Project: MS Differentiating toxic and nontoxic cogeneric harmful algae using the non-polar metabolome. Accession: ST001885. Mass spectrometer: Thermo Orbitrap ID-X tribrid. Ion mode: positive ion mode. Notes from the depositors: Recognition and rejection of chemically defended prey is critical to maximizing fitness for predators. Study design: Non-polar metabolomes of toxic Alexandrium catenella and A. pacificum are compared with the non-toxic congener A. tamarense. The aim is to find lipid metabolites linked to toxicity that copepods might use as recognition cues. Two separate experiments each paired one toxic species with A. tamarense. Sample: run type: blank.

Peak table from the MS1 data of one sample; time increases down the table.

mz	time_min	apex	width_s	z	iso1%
1957.593	7.15	1.1e5	3	1	116
393.291	7.15	1.1e5	4	-	-
1930.539	7.15	9.2e4	3	1	68
684.614	7.15	9.0e4	5	1	50
494.530	7.15	6.4e4	2	-	-
689.569	7.15	5.9e4	5	-	-
1913.525	7.16	8.4e4	3	1	181
788.895	7.16	7.1e4	3	-	-
1574.408	7.17	1.2e5	4	1	113
1603.418	7.17	6.3e4	2	-	-
1949.517	7.18	5.9e4	2	1	78
1069.349	7.19	2.3e5	3	1	72
1679.474	7.19	2.1e5	3	1	121
1068.349	7.19	2.0e5	4	-	-
1678.474	7.19	1.2e5	4	-	-
614.819	7.20	5.9e4	7	-	-
1230.366	7.21	2.0e5	3	1	109
1255.361	7.21	1.5e5	4	1	93
1273.413	7.21	1.5e5	3	1	92
1272.413	7.21	1.1e5	3	-	-
393.291	7.21	9.7e4	17	-	-
1207.290	7.21	6.5e4	4	1	88
424.897	7.21	6.1e4	73	-	-
1224.265	7.21	5.7e4	4	1	116
1243.361	7.22	4.3e5	4	1	104
1960.533	7.22	2.9e5	4	-	-
1515.442	7.22	9.9e4	4	1	109
1188.310	7.22	9.5e4	4	-	-
313.274	7.22	5.5e4	9	-	-
1987.544	7.22	5.2e4	4	1	180
1258.398	7.22	5.1e4	3	1	65
173.448	7.23	9.5e4	12	-	-
352.898	7.23	9.2e4	7	-	-
1187.310	7.23	5.7e4	4	-	-
1514.441	7.23	5.7e4	3	-	-
732.617	7.24	7.5e4	3	-	-
744.654	7.25	2.6e5	4	1	36
772.685	7.25	1.4e5	4	1	37
743.634	7.25	8.1e4	3	1	42
1262.338	7.26	7.3e4	3	-	-
